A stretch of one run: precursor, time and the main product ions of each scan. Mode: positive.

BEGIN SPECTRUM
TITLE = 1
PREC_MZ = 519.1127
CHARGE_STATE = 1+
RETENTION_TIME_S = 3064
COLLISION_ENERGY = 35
271.0699;100
272.0815;93
434.0683;3
433.0600;3
END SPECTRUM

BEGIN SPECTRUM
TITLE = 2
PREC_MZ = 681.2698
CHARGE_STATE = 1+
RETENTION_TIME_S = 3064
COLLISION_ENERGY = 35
301.0566;100
549.1004;50
286.1143;9
663.2272;6
595.1477;5
463.1215;5
505.1833;3
258.0301;3
662.0682;2
END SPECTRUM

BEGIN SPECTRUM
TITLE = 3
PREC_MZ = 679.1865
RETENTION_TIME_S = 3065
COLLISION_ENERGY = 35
661.3400;100
647.3335;77
271.1154;71
660.4266;58
395.0366;32
571.0909;27
503.2657;26
646.5186;25
666.7884;19
629.2125;19
END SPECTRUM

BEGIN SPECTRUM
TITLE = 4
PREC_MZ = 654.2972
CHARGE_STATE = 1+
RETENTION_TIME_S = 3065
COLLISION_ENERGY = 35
483.0025;100
464.9962;46
447.1186;31
622.2568;28
306.9558;25
271.0533;25
468.2456;20
522.1721;19
428.8409;17
467.2571;17
END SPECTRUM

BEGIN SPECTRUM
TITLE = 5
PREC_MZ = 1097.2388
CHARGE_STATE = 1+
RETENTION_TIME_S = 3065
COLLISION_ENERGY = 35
1053.5752;100
1079.4396;58
528.9022;53
1060.5741;52
865.5032;46
1061.7422;38
917.3478;35
899.0839;33
963.2887;33
1054.3455;31
END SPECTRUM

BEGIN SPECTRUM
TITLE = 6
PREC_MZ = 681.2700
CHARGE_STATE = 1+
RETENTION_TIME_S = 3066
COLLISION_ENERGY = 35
301.0847;100
549.0737;49
286.0473;9
595.0870;6
663.1991;5
662.1616;4
463.1111;4
505.0611;3
258.1282;2
END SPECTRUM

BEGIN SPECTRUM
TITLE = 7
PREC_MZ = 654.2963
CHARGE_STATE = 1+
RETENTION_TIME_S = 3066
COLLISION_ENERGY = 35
482.8790;100
465.0809;47
447.1429;30
306.8920;26
522.1673;22
272.0062;22
271.0255;20
622.0944;20
621.0444;18
636.2486;17
END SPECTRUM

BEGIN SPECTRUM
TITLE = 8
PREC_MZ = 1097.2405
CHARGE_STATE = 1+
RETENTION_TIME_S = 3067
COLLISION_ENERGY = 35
1054.4758;100
1053.5785;76
1080.5098;63
574.6016;54
967.3647;44
1003.2382;44
783.7554;27
922.3971;23
1000.9619;22
936.4583;18
END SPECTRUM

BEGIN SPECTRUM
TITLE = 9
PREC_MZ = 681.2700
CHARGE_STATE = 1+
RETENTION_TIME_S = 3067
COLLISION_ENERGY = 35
302.1557;100
301.1120;85
550.1204;69
549.1808;18
287.1566;11
596.0715;10
286.0543;7
664.1341;6
463.8983;5
638.1526;4
END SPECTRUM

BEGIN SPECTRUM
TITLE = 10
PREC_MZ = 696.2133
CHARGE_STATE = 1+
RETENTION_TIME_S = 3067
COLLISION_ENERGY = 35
678.5898;100
677.1371;30
301.2885;29
502.7893;25
570.5257;25
571.1954;24
677.9595;22
664.3478;20
663.3882;15
463.1047;15
END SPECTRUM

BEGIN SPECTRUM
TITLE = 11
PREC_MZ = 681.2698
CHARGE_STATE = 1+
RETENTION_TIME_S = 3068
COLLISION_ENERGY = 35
301.1145;100
302.1615;97
550.1622;78
549.0660;19
287.0431;10
286.1105;9
596.1957;9
664.0674;7
464.1359;6
506.1384;5
END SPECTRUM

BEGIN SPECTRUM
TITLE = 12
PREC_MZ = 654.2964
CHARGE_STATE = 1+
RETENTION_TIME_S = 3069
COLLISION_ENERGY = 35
482.9242;100
464.9440;40
447.0813;29
307.0853;25
522.1145;23
271.0279;21
272.0693;21
428.9000;19
636.2051;19
468.3185;19
END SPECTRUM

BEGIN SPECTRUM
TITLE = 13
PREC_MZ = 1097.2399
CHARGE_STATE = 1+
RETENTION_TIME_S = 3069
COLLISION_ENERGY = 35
1052.7205;100
1054.5685;91
1053.8195;57
1068.5327;35
877.6454;30
926.0074;22
941.2285;21
908.0864;21
1048.1760;19
1080.6902;17
END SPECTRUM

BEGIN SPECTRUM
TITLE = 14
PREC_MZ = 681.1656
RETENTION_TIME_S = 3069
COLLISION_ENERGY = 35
301.0627;100
549.0642;49
662.0688;11
286.1006;10
595.1596;5
463.1706;5
505.1412;4
663.2192;3
END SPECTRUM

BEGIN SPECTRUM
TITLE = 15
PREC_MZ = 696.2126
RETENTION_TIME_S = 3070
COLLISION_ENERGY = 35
678.5451;100
677.2773;44
301.1552;20
502.8394;20
570.6393;19
302.0844;16
663.3058;11
664.4316;11
272.0864;10
463.0590;10
END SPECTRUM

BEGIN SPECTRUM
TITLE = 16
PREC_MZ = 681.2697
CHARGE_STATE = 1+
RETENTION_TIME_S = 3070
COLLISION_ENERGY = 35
302.1421;100
301.0922;93
550.2037;80
549.1570;16
596.0020;12
287.1674;10
464.1865;10
286.1649;10
664.1391;9
485.1474;5
END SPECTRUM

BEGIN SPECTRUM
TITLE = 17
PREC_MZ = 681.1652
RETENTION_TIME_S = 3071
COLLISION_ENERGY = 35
301.0970;100
549.1312;47
662.1556;11
286.0968;10
595.2485;5
463.1429;4
505.1110;3
663.2501;3
258.0954;2
END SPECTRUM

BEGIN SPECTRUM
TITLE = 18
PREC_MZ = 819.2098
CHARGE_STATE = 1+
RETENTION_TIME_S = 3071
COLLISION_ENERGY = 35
519.0516;100
271.0394;46
571.1790;16
433.0788;6
553.1472;4
801.0556;3
475.1341;2
732.9122;2
313.0941;2
END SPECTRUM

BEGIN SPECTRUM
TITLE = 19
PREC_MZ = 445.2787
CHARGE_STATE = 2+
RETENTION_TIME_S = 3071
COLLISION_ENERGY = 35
427.5615;100
436.6376;5
406.5311;4
324.4110;4
409.2216;4
389.2433;4
428.9180;4
430.1263;3
318.6141;3
303.1200;3
END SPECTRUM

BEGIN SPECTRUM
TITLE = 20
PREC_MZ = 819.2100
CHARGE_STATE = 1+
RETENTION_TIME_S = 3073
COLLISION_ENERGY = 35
519.0771;100
271.0287;40
571.2785;13
433.0312;5
553.1090;3
801.1294;3
END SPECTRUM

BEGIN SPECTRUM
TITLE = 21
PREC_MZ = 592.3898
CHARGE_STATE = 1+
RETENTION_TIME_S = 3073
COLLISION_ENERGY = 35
575.2853;100
574.4339;28
265.0972;22
411.1650;19
190.8009;15
564.3932;12
408.1072;10
221.1686;9
271.0043;9
549.5180;9
END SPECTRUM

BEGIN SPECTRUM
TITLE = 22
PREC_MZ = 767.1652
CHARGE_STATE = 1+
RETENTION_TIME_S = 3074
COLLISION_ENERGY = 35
635.0952;100
301.0795;79
549.1173;20
681.0862;8
591.0667;6
258.0483;4
433.0837;4
749.1163;3
286.0989;2
END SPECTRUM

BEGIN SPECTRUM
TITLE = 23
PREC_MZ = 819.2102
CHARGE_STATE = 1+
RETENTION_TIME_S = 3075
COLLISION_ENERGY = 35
519.0722;100
271.0414;40
571.1277;15
433.0587;6
553.1259;4
801.1315;3
475.2007;3
END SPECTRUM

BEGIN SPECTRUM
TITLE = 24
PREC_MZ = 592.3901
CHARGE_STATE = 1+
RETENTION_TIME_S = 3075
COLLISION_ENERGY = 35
575.2717;100
574.5468;34
323.2808;16
411.0963;12
468.9369;12
557.3468;10
221.2203;9
386.3880;8
234.7300;8
367.1145;8
END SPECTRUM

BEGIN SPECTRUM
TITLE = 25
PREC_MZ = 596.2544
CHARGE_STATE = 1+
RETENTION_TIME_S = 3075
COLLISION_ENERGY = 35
578.3192;100
388.8381;89
301.0556;56
355.2335;44
231.0428;40
460.3699;38
384.9067;37
272.0407;36
424.6531;34
348.3598;33
END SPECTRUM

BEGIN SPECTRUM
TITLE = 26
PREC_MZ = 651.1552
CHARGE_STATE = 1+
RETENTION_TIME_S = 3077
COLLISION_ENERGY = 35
271.0331;100
519.1089;57
565.0245;6
433.2076;5
475.0869;3
403.1920;2
END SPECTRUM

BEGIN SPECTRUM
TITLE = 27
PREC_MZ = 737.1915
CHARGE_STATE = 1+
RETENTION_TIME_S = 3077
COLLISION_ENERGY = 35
271.0598;100
519.0770;76
605.1566;9
489.2151;8
651.0488;4
433.1226;3
END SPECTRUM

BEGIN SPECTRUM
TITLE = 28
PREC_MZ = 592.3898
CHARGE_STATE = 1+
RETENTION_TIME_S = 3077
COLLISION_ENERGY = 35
191.1062;100
556.2568;91
542.9744;64
575.2845;63
574.3023;49
563.4278;46
547.3605;43
234.7807;41
473.4074;38
539.2190;36
END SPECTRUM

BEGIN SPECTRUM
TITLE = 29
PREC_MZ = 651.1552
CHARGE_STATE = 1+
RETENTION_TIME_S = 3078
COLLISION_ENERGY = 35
271.0824;100
519.0762;58
565.1114;5
433.1373;4
475.1116;3
403.1627;2
END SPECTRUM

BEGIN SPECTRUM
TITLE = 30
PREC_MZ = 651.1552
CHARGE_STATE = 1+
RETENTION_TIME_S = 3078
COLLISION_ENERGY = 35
271.1324;100
520.1257;58
272.0876;55
519.1069;42
566.1652;7
434.1033;5
565.0441;3
433.0594;3
476.2067;3
634.3121;3
END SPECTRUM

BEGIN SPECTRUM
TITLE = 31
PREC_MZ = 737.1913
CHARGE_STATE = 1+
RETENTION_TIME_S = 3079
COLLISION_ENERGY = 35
271.0495;100
519.1066;73
605.0660;10
489.1545;8
651.1295;4
433.1960;3
313.2689;2
475.1481;2
END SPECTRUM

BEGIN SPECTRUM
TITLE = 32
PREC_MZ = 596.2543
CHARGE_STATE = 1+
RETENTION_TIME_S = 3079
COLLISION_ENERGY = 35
541.8646;100
424.8563;92
271.0528;89
272.0822;76
494.3656;57
302.1552;57
248.8919;50
531.6697;48
455.4694;38
568.1719;32
END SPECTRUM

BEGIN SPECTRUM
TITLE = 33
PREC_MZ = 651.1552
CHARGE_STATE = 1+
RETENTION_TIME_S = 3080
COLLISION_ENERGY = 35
271.0302;100
519.0707;58
565.0778;5
433.0505;5
403.1976;3
475.1343;3
END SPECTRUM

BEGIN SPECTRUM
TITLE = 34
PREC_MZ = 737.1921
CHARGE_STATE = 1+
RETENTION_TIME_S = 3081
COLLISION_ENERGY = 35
271.1212;100
519.0715;69
605.1240;13
489.2008;8
651.1547;3
433.0688;3
719.2881;2
219.1039;2
END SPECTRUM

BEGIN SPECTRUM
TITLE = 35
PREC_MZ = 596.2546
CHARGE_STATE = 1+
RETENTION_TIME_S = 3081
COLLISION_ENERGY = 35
407.0627;100
464.0941;78
301.0544;78
577.5915;62
302.2277;54
552.4626;50
578.7735;48
560.2610;43
528.3302;34
553.2932;34
END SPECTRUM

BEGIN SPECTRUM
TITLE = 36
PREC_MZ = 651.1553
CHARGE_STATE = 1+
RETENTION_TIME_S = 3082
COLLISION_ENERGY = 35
271.0711;100
272.1082;86
520.1374;83
519.1437;32
566.1055;8
434.1157;5
476.1475;4
634.2746;3
565.3162;3
433.1335;3
END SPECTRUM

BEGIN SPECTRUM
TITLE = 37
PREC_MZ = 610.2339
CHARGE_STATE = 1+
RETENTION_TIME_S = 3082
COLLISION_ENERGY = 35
309.1682;100
556.9391;40
539.1234;36
520.9604;21
592.3431;12
290.8979;12
575.1829;12
345.0212;12
556.0861;7
327.0626;6
END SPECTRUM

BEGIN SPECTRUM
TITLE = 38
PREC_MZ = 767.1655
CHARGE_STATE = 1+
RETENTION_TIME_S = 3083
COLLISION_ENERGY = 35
635.0301;100
301.0799;72
549.1522;22
591.1664;7
681.1534;6
258.1203;3
617.0170;3
433.2019;3
748.4147;2
END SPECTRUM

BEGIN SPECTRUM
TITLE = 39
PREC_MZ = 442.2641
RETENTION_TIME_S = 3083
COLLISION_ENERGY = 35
398.1634;100
425.1911;76
424.0541;45
397.2612;42
341.8138;26
380.2288;22
292.3113;20
386.1521;18
406.4397;15
381.9201;11
END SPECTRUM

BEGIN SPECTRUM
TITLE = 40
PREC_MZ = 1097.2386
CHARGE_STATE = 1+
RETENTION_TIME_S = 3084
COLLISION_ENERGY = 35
896.3267;100
841.7599;99
1043.1700;76
945.7546;59
849.2374;51
933.1119;47
881.1655;42
915.1849;42
600.1859;40
962.9211;36
END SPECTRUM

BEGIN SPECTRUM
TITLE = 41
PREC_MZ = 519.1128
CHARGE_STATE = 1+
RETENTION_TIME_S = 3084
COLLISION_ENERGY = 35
271.0566;100
433.0510;8
END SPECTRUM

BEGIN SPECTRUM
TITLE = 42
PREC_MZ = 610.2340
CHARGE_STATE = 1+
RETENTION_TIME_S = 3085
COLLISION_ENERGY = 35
309.0037;100
556.9507;34
539.1757;33
521.2513;16
344.8970;11
575.0670;10
290.9093;9
592.2747;7
538.4055;7
327.0295;6
END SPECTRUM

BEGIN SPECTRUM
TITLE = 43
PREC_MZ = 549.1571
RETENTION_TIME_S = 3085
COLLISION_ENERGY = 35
301.0955;100
463.0444;25
505.0876;5
531.0776;3
255.1329;2
END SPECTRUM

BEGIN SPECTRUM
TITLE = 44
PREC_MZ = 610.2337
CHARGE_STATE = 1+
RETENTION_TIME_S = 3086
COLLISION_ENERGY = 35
309.2148;100
539.0239;41
556.8922;36
521.2652;14
575.0455;13
344.8652;11
291.0968;9
592.2988;9
327.2228;6
520.5222;6
END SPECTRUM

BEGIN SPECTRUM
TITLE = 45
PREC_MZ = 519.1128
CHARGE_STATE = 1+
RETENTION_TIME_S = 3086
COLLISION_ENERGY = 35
271.0760;100
433.0193;6
END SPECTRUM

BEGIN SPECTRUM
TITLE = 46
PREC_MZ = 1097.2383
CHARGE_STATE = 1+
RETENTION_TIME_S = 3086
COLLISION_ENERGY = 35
751.0386;100
526.2927;72
964.5568;48
1053.5715;37
786.3582;36
1052.8525;35
384.8157;33
444.2557;32
941.6195;28
793.7062;28
END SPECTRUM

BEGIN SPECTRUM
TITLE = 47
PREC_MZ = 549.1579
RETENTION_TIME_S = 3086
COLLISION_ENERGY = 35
301.1106;100
463.0342;24
505.2352;4
531.1096;3
255.1322;3
END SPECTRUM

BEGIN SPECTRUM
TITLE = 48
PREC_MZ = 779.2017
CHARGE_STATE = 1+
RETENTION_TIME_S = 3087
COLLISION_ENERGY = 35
519.0844;100
271.0665;92
433.1371;10
531.1539;4
475.0098;3
693.1009;3
761.2186;3
END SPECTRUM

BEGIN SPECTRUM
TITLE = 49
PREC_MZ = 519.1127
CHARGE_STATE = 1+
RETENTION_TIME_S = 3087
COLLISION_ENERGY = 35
271.0453;100
433.1412;5
END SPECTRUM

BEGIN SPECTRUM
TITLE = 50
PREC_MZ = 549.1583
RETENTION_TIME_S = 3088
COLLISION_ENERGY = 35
301.0902;100
463.1038;24
505.0748;5
531.1328;3
255.1165;3
END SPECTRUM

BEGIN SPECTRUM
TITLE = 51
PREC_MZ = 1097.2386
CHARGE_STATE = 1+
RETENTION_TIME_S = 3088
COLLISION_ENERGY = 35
549.1821;100
543.1897;68
918.5057;64
894.3976;56
897.5601;54
978.3687;54
917.3340;51
1078.3870;48
770.8701;48
967.3181;42
END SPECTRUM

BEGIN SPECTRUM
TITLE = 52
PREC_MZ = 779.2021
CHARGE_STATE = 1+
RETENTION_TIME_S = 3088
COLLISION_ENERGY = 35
519.1213;100
271.0002;93
433.0983;9
531.2723;4
693.1123;4
475.0475;4
761.1558;3
501.1453;2
END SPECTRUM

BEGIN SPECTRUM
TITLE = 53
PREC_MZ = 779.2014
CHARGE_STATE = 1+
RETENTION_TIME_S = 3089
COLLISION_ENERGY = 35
519.0723;100
271.0616;89
433.0958;9
531.2906;5
475.1597;4
693.1114;3
761.1283;3
END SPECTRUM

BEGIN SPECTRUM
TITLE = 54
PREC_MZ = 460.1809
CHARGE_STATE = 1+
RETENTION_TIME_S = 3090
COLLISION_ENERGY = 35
219.0034;100
407.1385;87
261.1105;86
195.0047;78
303.1837;41
442.6865;36
424.8721;20
406.4710;17
389.1762;15
236.9533;12
END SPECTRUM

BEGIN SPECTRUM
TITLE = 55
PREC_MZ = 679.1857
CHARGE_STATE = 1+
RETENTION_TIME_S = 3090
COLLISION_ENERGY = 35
271.0562;100
661.1711;18
593.0761;12
519.1982;8
635.2036;4
647.2243;3
375.2894;3
546.9471;2
629.3033;2
660.0848;2
END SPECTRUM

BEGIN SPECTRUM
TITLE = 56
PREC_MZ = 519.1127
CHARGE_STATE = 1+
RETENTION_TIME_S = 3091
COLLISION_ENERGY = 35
272.0310;100
271.0885;87
434.1689;6
433.0971;2
END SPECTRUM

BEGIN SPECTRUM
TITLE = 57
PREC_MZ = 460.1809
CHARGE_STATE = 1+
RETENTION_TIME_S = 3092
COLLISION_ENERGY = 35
219.0609;100
406.9951;93
195.1329;86
261.0869;70
303.1414;43
425.2091;16
389.1211;15
442.8623;14
442.1493;11
285.0969;11
END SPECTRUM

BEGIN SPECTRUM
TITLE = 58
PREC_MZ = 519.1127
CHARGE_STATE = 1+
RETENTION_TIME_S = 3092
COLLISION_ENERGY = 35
272.1051;100
271.0754;91
434.1425;5
433.1425;3
END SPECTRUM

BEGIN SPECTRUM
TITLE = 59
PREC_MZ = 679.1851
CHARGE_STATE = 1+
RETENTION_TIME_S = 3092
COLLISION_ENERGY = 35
271.0915;100
661.2532;15
593.1762;12
647.2575;7
519.1597;6
635.0827;4
660.2786;3
375.2447;3
287.0927;3
END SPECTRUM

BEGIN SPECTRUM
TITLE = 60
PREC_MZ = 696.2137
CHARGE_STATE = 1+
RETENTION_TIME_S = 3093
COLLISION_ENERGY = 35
571.0493;100
678.4803;81
502.5790;73
395.1250;66
315.2099;47
570.2147;31
677.1201;25
316.1823;25
660.8494;17
301.1640;16
END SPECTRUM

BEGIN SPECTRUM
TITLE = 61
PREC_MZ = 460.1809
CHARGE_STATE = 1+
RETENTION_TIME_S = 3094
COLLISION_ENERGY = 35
219.0546;100
195.0528;84
261.1523;72
407.1078;55
303.1771;50
424.9857;22
442.9589;14
406.4918;14
442.2840;13
388.7769;11
END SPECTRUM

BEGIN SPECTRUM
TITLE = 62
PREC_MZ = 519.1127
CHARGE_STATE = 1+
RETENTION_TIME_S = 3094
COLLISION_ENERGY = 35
272.0620;100
271.0441;62
434.1323;6
END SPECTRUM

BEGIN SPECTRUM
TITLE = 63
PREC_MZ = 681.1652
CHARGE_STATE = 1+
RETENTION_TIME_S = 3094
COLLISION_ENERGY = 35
301.0614;100
549.1622;46
286.0924;9
594.9788;7
463.2000;4
505.1743;3
662.3452;3
271.1335;3
663.3569;2
258.1365;2
END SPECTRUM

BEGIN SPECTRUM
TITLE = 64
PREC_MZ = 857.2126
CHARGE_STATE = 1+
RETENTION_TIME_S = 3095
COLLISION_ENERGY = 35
519.1791;100
271.0640;65
433.0479;8
651.1724;8
609.0322;5
321.1501;4
771.0959;4
703.0168;4
475.0434;3
587.1181;2
END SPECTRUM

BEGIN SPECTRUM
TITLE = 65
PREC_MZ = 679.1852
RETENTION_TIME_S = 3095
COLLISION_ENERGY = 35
271.0525;100
661.2719;32
593.1718;11
647.1706;10
629.1880;7
287.2394;6
375.0754;6
660.1767;6
519.1364;5
634.9494;4
END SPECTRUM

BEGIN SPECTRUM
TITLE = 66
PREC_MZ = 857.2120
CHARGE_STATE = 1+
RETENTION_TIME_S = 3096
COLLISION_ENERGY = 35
519.0605;100
271.0864;62
432.9802;8
651.1456;7
321.1940;5
609.1215;5
587.1093;4
770.9415;3
475.1387;3
839.0750;3
END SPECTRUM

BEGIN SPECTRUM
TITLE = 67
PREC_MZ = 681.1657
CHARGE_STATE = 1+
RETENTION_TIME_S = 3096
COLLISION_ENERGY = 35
301.1570;100
549.1042;49
286.1326;9
595.1506;7
463.1015;4
258.1460;3
662.3200;3
663.1647;3
505.1652;3
271.1414;2
END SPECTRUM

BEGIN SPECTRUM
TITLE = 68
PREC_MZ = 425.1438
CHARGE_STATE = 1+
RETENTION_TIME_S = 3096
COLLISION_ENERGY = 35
407.2161;100
365.0129;16
205.2169;15
416.3260;12
279.0682;11
287.2422;8
397.2725;7
324.2498;6
257.0645;6
393.2789;6
END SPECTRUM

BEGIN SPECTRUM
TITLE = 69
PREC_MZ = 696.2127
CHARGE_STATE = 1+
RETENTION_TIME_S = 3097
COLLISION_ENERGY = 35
570.8544;100
395.0211;75
502.5952;73
315.1052;65
678.3471;59
316.0930;33
677.2645;29
301.1734;16
478.1180;15
477.0162;12
END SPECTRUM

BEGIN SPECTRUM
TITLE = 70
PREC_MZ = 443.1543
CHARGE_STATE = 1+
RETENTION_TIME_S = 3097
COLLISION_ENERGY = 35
399.2987;100
425.4141;99
205.1304;22
397.3889;13
259.2784;13
179.0192;12
187.1381;11
410.9688;10
380.1663;9
426.2260;9
END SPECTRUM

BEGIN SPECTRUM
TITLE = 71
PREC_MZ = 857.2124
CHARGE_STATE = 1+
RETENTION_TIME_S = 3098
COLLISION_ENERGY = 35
519.1872;100
271.0948;65
433.1088;8
651.2283;8
321.1020;6
609.1490;4
703.1439;4
587.1674;4
475.1140;3
770.9594;3
END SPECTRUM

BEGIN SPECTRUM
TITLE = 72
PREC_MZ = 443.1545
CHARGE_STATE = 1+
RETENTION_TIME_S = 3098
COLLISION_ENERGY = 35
399.2202;100
425.1797;57
398.0620;30
205.0118;29
293.1592;18
397.2044;17
415.1048;15
327.1406;13
317.2531;10
267.0051;10
END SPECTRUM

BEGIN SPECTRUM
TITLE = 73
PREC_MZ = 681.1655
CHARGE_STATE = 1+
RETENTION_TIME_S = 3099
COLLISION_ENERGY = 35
301.1171;100
549.0860;47
286.0380;8
595.0114;6
463.0944;4
505.2602;3
663.2430;3
662.2586;3
258.1072;2
END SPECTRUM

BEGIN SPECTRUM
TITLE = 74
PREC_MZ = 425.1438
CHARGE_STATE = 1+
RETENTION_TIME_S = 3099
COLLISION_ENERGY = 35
407.2007;100
406.3206;37
389.2557;32
397.3506;28
303.0342;25
205.2218;21
367.3101;19
219.2244;18
415.2195;15
403.4787;14
END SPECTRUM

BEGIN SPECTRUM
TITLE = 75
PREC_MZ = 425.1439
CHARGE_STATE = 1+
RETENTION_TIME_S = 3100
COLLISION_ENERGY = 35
407.1234;100
379.2591;24
363.3328;21
406.2758;18
389.3526;17
302.3476;15
248.9839;15
396.8091;14
356.2210;13
284.3203;13
END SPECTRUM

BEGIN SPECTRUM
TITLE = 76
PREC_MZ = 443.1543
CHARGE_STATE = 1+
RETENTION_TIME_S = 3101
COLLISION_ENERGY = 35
425.1901;100
399.2942;61
205.1410;26
221.1915;10
297.2000;9
285.1541;8
295.2507;7
317.0979;7
356.8666;6
383.2415;6
END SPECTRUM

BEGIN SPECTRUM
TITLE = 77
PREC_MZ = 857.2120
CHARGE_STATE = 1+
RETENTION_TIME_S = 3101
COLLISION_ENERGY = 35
520.0696;100
271.0892;76
519.0527;69
272.1420;44
652.1552;7
433.0627;6
703.9913;6
651.0977;6
771.8939;6
434.1568;5
END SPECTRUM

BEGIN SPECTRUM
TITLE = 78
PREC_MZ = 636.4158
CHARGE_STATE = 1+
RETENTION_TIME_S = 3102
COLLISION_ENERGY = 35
619.0732;100
618.1245;83
366.9432;19
517.1825;18
410.7620;17
309.2427;14
271.1187;13
278.8843;12
234.8217;11
264.9843;11
END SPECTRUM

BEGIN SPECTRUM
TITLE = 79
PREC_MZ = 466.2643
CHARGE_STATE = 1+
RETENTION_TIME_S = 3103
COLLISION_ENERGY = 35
422.2179;100
295.1326;47
258.9265;24
317.1265;9
329.9971;8
448.1295;8
258.2255;7
137.0200;5
449.2511;5
287.3034;5
END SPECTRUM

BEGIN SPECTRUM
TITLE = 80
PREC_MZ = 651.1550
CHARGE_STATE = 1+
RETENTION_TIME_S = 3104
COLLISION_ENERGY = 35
271.0698;100
272.1299;68
520.1107;66
519.1535;38
634.1668;6
566.0391;6
434.1548;5
476.1929;3
433.0393;3
565.0866;3
END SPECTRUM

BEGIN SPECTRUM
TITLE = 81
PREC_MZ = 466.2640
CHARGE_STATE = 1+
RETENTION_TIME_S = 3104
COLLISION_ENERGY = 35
294.8760;100
422.2325;72
258.8629;52
421.3275;18
449.1666;9
329.8462;9
269.1572;8
240.9346;8
380.0894;7
137.0592;6
END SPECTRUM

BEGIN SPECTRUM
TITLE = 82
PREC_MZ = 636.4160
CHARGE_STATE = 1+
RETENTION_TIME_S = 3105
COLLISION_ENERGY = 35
619.2458;100
618.1944;77
367.1005;19
309.0712;17
600.2944;15
278.8779;15
410.9824;14
234.9812;14
264.9896;12
517.2189;10
END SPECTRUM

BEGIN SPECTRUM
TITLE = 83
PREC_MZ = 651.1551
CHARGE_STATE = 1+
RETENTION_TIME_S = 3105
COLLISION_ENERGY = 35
271.0622;100
519.0527;59
564.9865;6
433.1020;4
475.1467;3
END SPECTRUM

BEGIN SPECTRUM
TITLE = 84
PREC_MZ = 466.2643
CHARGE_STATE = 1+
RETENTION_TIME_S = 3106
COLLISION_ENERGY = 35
295.1115;100
422.2042;94
258.7314;76
240.9837;11
330.1273;10
269.0594;10
276.9491;10
421.2102;9
257.7327;9
448.4601;9
END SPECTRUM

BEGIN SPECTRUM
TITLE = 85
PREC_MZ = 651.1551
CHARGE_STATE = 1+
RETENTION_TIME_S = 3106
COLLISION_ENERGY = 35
271.0513;100
520.1738;85
272.1091;79
519.0975;30
566.1794;7
434.0470;6
634.3469;6
476.0293;3
433.0447;3
404.1818;3
END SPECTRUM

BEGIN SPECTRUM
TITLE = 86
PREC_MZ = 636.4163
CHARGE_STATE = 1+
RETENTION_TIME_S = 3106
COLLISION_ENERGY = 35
619.1122;100
618.2843;73
234.7987;19
322.9842;17
279.0087;16
366.8787;14
265.0909;14
517.2024;13
617.6248;13
455.0117;13
END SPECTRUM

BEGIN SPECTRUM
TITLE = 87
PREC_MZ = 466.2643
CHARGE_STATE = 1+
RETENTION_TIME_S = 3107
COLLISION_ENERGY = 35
449.1525;100
294.8350;86
295.8296;82
305.2147;72
423.1536;62
420.7658;46
259.7635;44
203.2149;39
258.8030;30
405.1186;21
END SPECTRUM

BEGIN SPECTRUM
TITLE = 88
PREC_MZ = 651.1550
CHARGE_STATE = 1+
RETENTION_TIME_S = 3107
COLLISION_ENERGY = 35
271.0744;100
272.0648;95
520.1429;90
519.2247;36
566.1486;9
634.2881;6
434.1210;5
476.1301;5
433.1666;4
403.1556;2
END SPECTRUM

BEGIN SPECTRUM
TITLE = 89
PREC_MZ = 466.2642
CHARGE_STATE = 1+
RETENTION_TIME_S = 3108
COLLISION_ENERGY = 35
449.2612;100
295.0027;69
296.0185;62
305.0968;58
420.7689;46
423.2905;40
258.8972;37
294.3181;33
259.7465;27
201.1805;25
END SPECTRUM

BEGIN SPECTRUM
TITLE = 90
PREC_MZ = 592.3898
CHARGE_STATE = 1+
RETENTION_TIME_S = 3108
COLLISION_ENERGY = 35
381.0724;100
341.1086;65
337.0314;51
297.1896;47
278.9913;39
323.1099;34
380.4623;22
574.2935;22
234.8645;20
190.9021;12
END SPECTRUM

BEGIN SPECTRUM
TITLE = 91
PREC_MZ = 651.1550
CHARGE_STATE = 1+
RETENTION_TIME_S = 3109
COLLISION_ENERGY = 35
635.2509;100
271.0637;71
521.1201;67
272.0598;55
273.1575;49
520.2283;31
617.3322;24
519.1930;14
435.1560;5
567.1772;4
END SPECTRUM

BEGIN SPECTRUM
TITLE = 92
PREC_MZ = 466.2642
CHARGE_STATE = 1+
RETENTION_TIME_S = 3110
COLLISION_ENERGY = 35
296.0538;100
449.3228;85
294.9629;85
420.6757;59
423.3110;49
201.0596;48
440.4193;32
305.1479;30
203.1598;27
259.8354;23
END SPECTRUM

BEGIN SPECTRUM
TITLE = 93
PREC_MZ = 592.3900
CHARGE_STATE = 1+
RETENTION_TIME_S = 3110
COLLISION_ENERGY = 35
380.9858;100
337.0229;72
297.2505;55
323.0692;54
341.2854;51
279.0699;23
574.2488;21
190.7819;18
234.7553;18
398.1772;15
END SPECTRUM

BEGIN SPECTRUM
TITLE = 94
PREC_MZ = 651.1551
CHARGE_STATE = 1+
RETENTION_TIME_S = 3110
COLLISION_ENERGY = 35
271.0579;100
635.2433;94
521.1761;84
272.0143;71
273.1396;55
520.2800;36
617.2996;27
519.1966;18
567.2473;6
435.1200;6
END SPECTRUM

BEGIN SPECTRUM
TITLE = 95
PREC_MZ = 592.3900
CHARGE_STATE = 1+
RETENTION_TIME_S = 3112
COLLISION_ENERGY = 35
297.2168;100
381.0879;97
323.0157;94
337.1298;93
341.0942;72
279.1207;46
574.3289;37
239.2778;24
190.8291;21
234.8116;18
END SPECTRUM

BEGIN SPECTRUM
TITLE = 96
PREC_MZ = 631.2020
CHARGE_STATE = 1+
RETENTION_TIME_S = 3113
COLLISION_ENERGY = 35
323.1653;100
571.0774;50
553.2358;28
291.1409;22
613.2524;21
587.3796;18
365.2648;17
595.2122;12
535.2086;12
389.2657;9
END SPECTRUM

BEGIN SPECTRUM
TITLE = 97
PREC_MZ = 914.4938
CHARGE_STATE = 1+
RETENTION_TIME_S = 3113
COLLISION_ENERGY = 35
896.3332;100
603.4954;34
664.9169;28
748.3521;24
734.3805;22
900.0649;20
538.6782;19
437.3210;18
641.4936;17
647.5192;17
END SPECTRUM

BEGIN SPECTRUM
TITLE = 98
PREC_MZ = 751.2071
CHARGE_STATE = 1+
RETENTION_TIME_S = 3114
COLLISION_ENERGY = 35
519.1070;100
271.0684;64
433.1013;7
503.1747;4
475.1672;4
733.2126;3
665.0466;3
END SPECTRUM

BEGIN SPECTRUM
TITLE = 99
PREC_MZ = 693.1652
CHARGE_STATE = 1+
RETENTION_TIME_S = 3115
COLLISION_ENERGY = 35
271.0710;100
519.0318;37
607.1815;14
475.1488;3
675.1604;3
433.1404;3
445.1852;3
561.1542;2
501.2043;2
END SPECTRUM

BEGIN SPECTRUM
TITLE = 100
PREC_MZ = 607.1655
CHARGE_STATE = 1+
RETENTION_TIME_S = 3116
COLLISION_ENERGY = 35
271.0632;100
475.0236;70
403.1915;2
END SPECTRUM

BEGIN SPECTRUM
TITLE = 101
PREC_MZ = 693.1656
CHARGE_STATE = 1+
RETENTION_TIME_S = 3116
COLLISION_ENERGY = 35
271.0952;100
519.1482;35
607.1615;14
475.1337;3
445.1803;3
433.1572;3
675.0756;3
501.2291;2
649.0720;2
END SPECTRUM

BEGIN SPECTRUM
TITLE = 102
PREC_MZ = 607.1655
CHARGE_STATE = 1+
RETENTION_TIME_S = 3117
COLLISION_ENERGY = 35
476.1201;100
272.0842;98
271.0644;88
475.2910;36
404.2003;4
458.1772;3
END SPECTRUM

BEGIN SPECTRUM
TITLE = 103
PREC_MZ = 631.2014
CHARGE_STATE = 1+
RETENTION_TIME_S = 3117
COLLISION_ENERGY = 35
323.0393;100
571.2261;56
365.1853;34
587.1896;25
553.0438;23
291.2196;22
613.1858;19
535.1503;17
595.1064;10
389.1838;7
END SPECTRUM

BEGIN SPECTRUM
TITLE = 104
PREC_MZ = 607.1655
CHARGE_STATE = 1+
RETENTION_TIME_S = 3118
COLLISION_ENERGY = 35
271.0789;100
475.0784;64
403.2725;2
END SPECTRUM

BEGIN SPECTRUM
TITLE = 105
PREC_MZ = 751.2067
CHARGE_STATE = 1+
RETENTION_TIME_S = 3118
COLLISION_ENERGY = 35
520.1129;100
519.1727;77
271.0854;67
272.0130;39
434.1626;6
504.2868;6
503.2534;5
433.0714;5
734.2382;3
666.1746;3
END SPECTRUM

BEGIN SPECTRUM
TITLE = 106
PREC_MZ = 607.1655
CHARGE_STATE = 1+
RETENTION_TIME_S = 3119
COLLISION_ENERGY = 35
476.1348;100
272.0811;100
271.0853;93
475.2892;36
404.1953;3
458.2811;2
END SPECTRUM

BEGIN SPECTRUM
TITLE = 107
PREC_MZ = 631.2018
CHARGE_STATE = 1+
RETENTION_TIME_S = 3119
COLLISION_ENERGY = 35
323.1750;100
571.2045;60
365.2482;36
587.4429;30
553.0546;24
535.2553;19
613.2778;18
291.1031;18
595.0599;13
431.2325;8
END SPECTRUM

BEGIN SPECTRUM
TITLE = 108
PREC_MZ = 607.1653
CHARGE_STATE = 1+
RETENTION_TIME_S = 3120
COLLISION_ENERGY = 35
476.1278;100
272.0415;97
271.0884;92
475.2938;36
404.1667;4
END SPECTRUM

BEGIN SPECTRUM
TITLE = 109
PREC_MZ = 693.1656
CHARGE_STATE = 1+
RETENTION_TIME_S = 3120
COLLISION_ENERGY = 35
271.0587;100
519.1274;35
607.0919;15
272.0185;13
520.1435;7
445.0994;3
475.0771;3
649.0386;3
608.1322;3
675.0205;3
END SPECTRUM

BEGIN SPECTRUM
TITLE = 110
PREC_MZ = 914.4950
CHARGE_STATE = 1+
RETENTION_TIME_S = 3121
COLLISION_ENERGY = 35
896.3522;100
878.2000;40
870.6273;21
519.3355;21
868.5855;20
752.1158;19
782.4131;18
734.2286;16
781.6175;16
580.2393;16
END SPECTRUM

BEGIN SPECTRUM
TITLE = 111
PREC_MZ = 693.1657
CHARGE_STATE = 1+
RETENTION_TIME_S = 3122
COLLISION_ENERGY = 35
271.0146;100
519.1021;36
607.0911;15
272.0904;7
520.2068;4
445.1157;3
475.0659;3
675.0427;3
649.1093;3
501.0768;2
END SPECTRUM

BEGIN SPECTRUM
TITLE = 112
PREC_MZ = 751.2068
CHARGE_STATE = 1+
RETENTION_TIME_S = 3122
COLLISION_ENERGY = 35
521.2299;100
520.1384;69
271.0922;53
272.0406;40
519.0718;37
273.1433;25
435.0945;6
505.2662;6
434.1619;5
735.1823;5
END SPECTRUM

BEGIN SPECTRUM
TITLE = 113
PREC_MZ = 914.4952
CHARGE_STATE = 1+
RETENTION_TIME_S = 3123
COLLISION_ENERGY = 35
896.6028;100
666.2842;90
460.2416;77
417.2661;77
406.4208;64
435.0129;52
554.6150;44
870.2296;43
785.2993;42
523.0846;39
END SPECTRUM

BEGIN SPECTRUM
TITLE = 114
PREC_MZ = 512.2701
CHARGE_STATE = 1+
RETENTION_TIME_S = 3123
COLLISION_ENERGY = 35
320.9880;100
338.9341;67
494.6979;36
320.3564;34
494.0147;27
162.8214;25
156.8971;20
370.0848;7
319.0282;7
283.2420;7
END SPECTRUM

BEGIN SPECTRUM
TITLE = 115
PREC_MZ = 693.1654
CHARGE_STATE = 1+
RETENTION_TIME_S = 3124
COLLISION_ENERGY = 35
271.0547;100
519.0981;37
607.0926;14
272.0594;10
520.2130;6
475.0675;3
445.1511;3
675.0349;3
608.1089;3
649.0917;2
END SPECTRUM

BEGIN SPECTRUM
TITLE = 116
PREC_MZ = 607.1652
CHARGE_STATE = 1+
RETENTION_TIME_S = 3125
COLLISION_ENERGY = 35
271.0188;100
477.1802;98
273.1130;78
272.1127;75
476.2933;53
591.2905;30
475.0223;18
405.1580;8
381.1355;3
403.0626;3
END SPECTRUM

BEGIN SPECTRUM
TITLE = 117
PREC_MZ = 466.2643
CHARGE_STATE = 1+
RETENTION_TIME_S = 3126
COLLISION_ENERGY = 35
294.8924;100
258.9045;43
330.1061;11
240.9189;9
258.2392;9
269.1902;8
137.1103;6
316.9476;5
422.3657;5
276.8769;5
END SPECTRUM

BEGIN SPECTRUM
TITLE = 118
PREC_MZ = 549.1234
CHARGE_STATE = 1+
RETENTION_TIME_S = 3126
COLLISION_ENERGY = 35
301.1088;100
463.0320;2
END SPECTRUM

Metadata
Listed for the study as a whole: Petroselinum crispum, blank sample
Acquired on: LTQ-FT (Thermo Fisher Scientific)
Sample: tissue: shoot; organism: Petroselinum crispum; cultivar: Paramount; treatment: greenhouse grown, 15N labeled
Title: LC-MS analysis of parsley
